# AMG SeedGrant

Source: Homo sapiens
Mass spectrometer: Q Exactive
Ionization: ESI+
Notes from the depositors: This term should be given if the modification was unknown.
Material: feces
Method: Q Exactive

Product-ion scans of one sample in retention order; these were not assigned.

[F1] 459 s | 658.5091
# m/z,RA
83.0860,2
85.1016,16
87.0445,7
89.0601,100
97.1014,4
99.1172,3
111.1171,4
113.1327,3
117.0911,11
125.1326,2
131.0702,4
133.0858,79
161.1169,4
175.0964,3
177.1119,34
183.2106,4
221.1379,9
227.2364,4
265.1639,4
271.2625,15
283.1748,3
309.1895,3
315.2887,12
459.2790,10
597.4551,2
641.4824,56
658.5090,84

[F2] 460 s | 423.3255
# m/z,RA
81.0703,4
83.0858,4
95.0859,100
98.9846,9
109.1014,5
119.0855,4
121.1007,3
123.0803,5
127.0153,11
135.0801,11
147.1163,3
161.1321,4
163.1478,4
175.1110,5
175.1473,4
177.1637,3
187.1483,6
189.1632,7
199.1474,4
201.1640,5
203.1428,29
203.1792,3
205.1585,16
217.1583,54
219.1735,6
329.2471,14
405.3130,20
423.3234,81

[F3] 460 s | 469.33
# m/z,RA
95.0859,44
109.1014,4
159.1169,5
163.1480,4
173.1324,4
175.1478,4
187.1479,14
189.1638,7
199.1480,11
201.1635,19
203.1429,18
203.1793,7
205.1584,37
207.1747,5
217.1583,22
219.1738,6
227.1430,5
229.1581,6
245.1533,8
285.2209,4
329.2468,21
405.3146,52
407.3310,6
415.2986,5
423.3250,66
433.3092,39
451.3200,37
469.3307,100

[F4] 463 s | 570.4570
# m/z,RA
83.0860,2
85.1016,14
87.0444,4
89.0602,100
97.1015,4
99.1171,4
111.1171,4
113.1326,2
117.0911,8
131.0702,2
133.0859,77
161.1172,2
177.1119,34
183.2109,3
221.1380,8
227.2367,4
239.1486,2
265.1642,2
271.2625,16
283.1746,4
315.2890,11
327.1996,4
371.2270,18
509.4047,3
553.4302,65
570.4568,43

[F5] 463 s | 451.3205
# m/z,RA
95.0859,26
107.0858,5
109.1015,6
119.0859,5
135.0803,6
145.1008,5
159.1167,8
161.1321,4
173.1326,5
175.1476,5
185.1321,5
187.1480,15
189.1635,6
199.1481,9
201.1636,17
203.1427,9
205.1585,22
213.1631,5
217.1581,9
219.1744,5
229.1581,5
245.1531,9
405.3147,35
407.3361,7
415.3000,6
423.3248,23
433.3095,40
451.3199,100

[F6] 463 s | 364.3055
# m/z,RA
85.1016,10
87.0445,39
89.0600,13
98.9845,50
103.0393,62
103.0756,100
107.0704,25
119.0704,54
147.0650,43
151.0968,3
165.0756,53
211.1075,5
301.2728,15
347.2787,53

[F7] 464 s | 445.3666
# m/z,RA
83.0861,2
149.0960,45
165.0909,100
177.0906,6
189.1274,8
191.1070,3
203.1064,7
205.1220,2
221.1168,2
231.1375,3
293.2831,2
359.0269,3
427.3579,21

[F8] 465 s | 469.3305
# m/z,RA
95.0859,37
145.1012,4
159.1165,5
163.1477,4
175.1481,3
187.1481,17
189.1636,7
199.1477,12
201.1632,19
203.1429,18
203.1793,6
205.1583,42
207.1743,5
217.1584,21
219.1735,6
227.1427,6
229.1582,4
231.1736,4
245.1529,7
311.2363,4
329.2473,18
405.3146,49
407.3307,6
415.2976,5
423.3249,62
433.3094,37
451.3203,36
469.3305,100

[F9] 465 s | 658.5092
# m/z,RA
83.0861,2
85.1017,14
87.0446,7
89.0602,100
97.1015,4
99.1172,2
111.1171,4
113.1328,2
117.0912,11
125.1324,2
131.0702,4
133.0859,81
161.1172,4
175.0960,3
177.1120,34
183.2105,4
221.1382,10
227.2361,5
239.1487,2
265.1640,3
271.2628,14
283.1754,5
309.1910,3
315.2891,11
371.2264,2
459.2790,11
641.4829,49
658.5096,77

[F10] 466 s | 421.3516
# m/z,RA
83.0860,2
85.1017,15
87.0446,2
89.0602,100
97.1017,3
99.1173,3
107.0705,3
111.1170,3
117.0910,2
133.0859,73
151.0964,7
177.1120,16
183.2100,3
195.1226,5
227.2367,2
239.1486,44
271.2626,6
315.2888,2
421.3522,32

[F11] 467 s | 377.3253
# m/z,RA
85.1017,15
89.0602,100
97.1015,2
99.1175,2
107.0705,9
133.0858,55
151.0963,8
177.1118,14
195.1225,70
271.2625,4
377.3257,45

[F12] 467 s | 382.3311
# m/z,RA
100.0760,100
118.0863,11
382.3319,19

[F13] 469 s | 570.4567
# m/z,RA
85.1016,14
87.0445,5
89.0602,100
97.1016,5
111.1171,4
113.1327,3
117.0911,8
133.0859,83
161.1168,3
177.1119,36
183.2106,5
221.1378,10
227.2363,4
239.1491,3
265.1642,3
271.2627,18
283.1743,6
315.2890,13
327.2005,4
371.2271,25
407.3280,3
408.3338,13
424.3285,8
452.3241,3
465.3755,3
509.4056,4
553.4303,74
570.4565,51

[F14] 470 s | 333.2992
# m/z,RA
85.1017,15
89.0602,100
107.0709,6
133.0859,28
151.0964,86
333.3029,10

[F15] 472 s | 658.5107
# m/z,RA
85.1017,15
87.0446,9
89.0602,100
97.1014,5
99.1173,3
111.1169,6
117.0911,11
131.0706,5
133.0859,81
135.1016,3
161.1174,4
175.0966,4
177.1120,35
183.2103,3
221.1380,7
227.2369,3
271.2631,13
283.1751,4
315.2889,13
459.2780,12
641.4830,52
658.5100,71

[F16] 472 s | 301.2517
# m/z,RA
79.0549,15
81.0340,100
81.0705,44
83.0861,14
93.0705,16
95.0495,93
95.0859,44
97.1015,8
107.0495,49
107.0857,8
109.1015,29
121.0653,14
121.1014,28
123.1167,27
131.0853,18
133.1010,14
135.0803,15
135.1168,17
145.1013,13
159.1169,7
165.1272,8
171.1166,14
173.1325,9
185.1324,8
201.1636,14
205.1588,22
283.2408,24
301.2522,87

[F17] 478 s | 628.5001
# m/z,RA
85.1017,15
87.0446,7
89.0602,100
97.1016,2
113.1327,2
117.0547,8
117.0912,7
127.1481,2
131.0703,3
133.0859,96
135.1015,2
175.0963,3
177.1120,41
197.2262,9
221.1381,12
239.1490,3
265.1646,2
283.1750,7
285.2778,3
309.1914,2
327.2020,6
329.3043,6
371.2269,5
415.2533,46
611.4720,48
628.4996,62

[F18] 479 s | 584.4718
# m/z,RA
85.1017,12
87.0445,5
89.0602,100
99.1172,2
117.0911,4
127.1483,2
131.0702,3
133.0859,91
177.1120,38
197.2260,8
221.1378,9
239.1483,4
283.1748,8
285.2781,2
327.2010,6
329.3045,5
371.2271,61
549.4498,4
567.4462,46
584.4742,39

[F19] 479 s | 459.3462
# m/z,RA
81.0704,5
83.0859,3
89.0600,4
95.0859,5
97.1016,3
109.1014,5
111.1170,4
121.1012,3
123.1170,3
133.0859,4
149.0957,6
163.1119,3
165.0909,100
175.1117,3
177.0908,6
191.1064,7
199.1115,5
201.1272,2
203.1065,6
203.1431,3
205.1221,18
219.1378,3
231.1380,4
395.3299,5
413.3410,25
423.3225,5
441.3348,40
459.3462,27

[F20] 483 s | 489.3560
# m/z,RA
89.0602,3
117.0910,3
125.0961,3
145.1012,12
147.1167,2
149.1321,5
161.1321,3
199.1478,3
213.1635,2
215.1791,4
227.1427,4
245.1532,10
309.2571,58
319.2411,5
337.2523,24
355.2627,100
373.2729,7
471.3471,15
489.3608,10

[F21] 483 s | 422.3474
# m/z,RA
77.0603,8
83.0861,3
85.1017,14
87.0446,33
89.0602,41
97.1013,2
98.9843,3
103.0394,63
103.0757,22
107.0705,9
131.0702,2
147.0651,3
147.1015,62
163.0963,100
165.1121,9
171.1379,7
172.1409,6
173.1442,3
191.0912,35
209.1018,75
285.2779,28
359.3152,3
387.3072,2
405.3199,87
422.3458,10

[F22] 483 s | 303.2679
# m/z,RA
79.0548,8
81.0340,35
81.0704,21
83.0861,18
91.0546,8
93.0702,10
95.0494,7
95.0859,24
97.1015,12
105.0701,10
107.0857,12
109.1015,13
119.0857,17
121.0650,10
121.1012,22
123.0805,11
123.1167,7
131.0855,13
133.1012,14
135.1169,15
137.0957,7
145.1007,11
147.1164,8
159.1164,9
161.1323,7
173.1324,11
285.2567,23
303.2676,100

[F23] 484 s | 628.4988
# m/z,RA
83.0860,3
85.1018,14
87.0446,6
89.0602,100
97.1015,7
99.1173,3
111.1170,3
113.1326,3
117.0912,10
131.0702,3
133.0859,76
175.0964,2
177.1120,34
197.2265,2
221.1381,10
241.2520,3
265.1651,3
283.1753,4
285.2785,13
327.2015,3
329.3044,8
371.2284,2
415.2540,11
611.4721,42
628.4989,46

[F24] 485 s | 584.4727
# m/z,RA
83.0861,4
85.1016,15
87.0445,3
89.0602,100
97.1015,3
99.1173,3
111.1171,3
117.0910,6
125.1328,3
133.0859,76
161.1173,2
177.1120,38
197.2259,4
221.1379,9
241.2522,4
265.1643,4
283.1752,4
285.2786,20
327.2009,4
329.3044,13
371.2274,25
479.3935,2
523.4183,4
567.4462,92
584.4731,63

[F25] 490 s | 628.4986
# m/z,RA
83.0862,3
85.1017,15
87.0445,7
89.0602,100
97.1017,6
99.1173,3
103.0756,4
111.1173,3
117.0912,12
131.0705,4
133.0859,79
161.1174,3
177.1120,36
197.2268,3
221.1379,11
239.1485,3
241.2531,3
265.1643,2
283.1751,6
285.2784,16
327.2029,4
329.3048,12
371.2271,3
415.2528,19
523.4169,2
567.4506,3
611.4722,68
628.4996,76

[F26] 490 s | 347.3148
# m/z,RA
85.1016,12
89.0602,100
107.0705,5
133.0858,27
151.0964,80
329.2469,6

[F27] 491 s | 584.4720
# m/z,RA
83.0861,3
85.1017,15
87.0444,5
89.0602,100
97.1015,5
99.1174,4
103.0757,2
111.1172,4
117.0913,9
125.1329,2
131.0705,4
133.0859,85
175.0962,2
177.1119,42
197.2273,4
221.1381,12
239.1489,3
241.2532,4
265.1648,4
283.1744,6
285.2784,17
327.2007,5
329.3040,13
371.2270,27
523.4217,4
549.4514,4
567.4459,87
584.4740,73

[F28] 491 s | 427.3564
# m/z,RA
81.0704,4
83.0860,7
95.0858,4
97.1016,5
109.1013,3
111.1171,3
123.1169,2
149.0960,4
163.1117,4
165.0909,100
175.1116,2
177.0908,4
191.1063,5
203.1064,6
205.1221,13
219.1377,4
231.1380,3
289.2157,3
345.2782,5
371.2936,2
427.3571,36

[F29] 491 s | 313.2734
# m/z,RA
81.0704,15
83.0860,19
95.0859,11
97.1015,24
107.0858,7
109.1014,10
111.1171,14
123.1168,13
125.1324,7
133.1011,6
137.1325,4
141.1272,29
147.1167,5
149.1325,4
151.1116,4
161.1324,5
163.1477,4
165.1273,6
175.1479,5
179.1432,5
193.1586,5
235.2414,4
245.2260,24
253.2523,14
263.2366,29
281.2471,16
299.2576,100
313.2736,8

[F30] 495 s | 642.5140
# m/z,RA
83.0861,4
85.1017,16
87.0447,9
89.0602,100
97.1016,6
99.1174,5
111.1171,4
117.0911,12
131.0705,6
133.0859,90
161.1173,2
175.0962,2
177.1120,37
211.2420,5
221.1381,9
265.1649,4
283.1755,6
299.2933,11
309.1924,2
343.3186,9
371.2259,4
415.2529,18
625.4881,50
642.5153,64
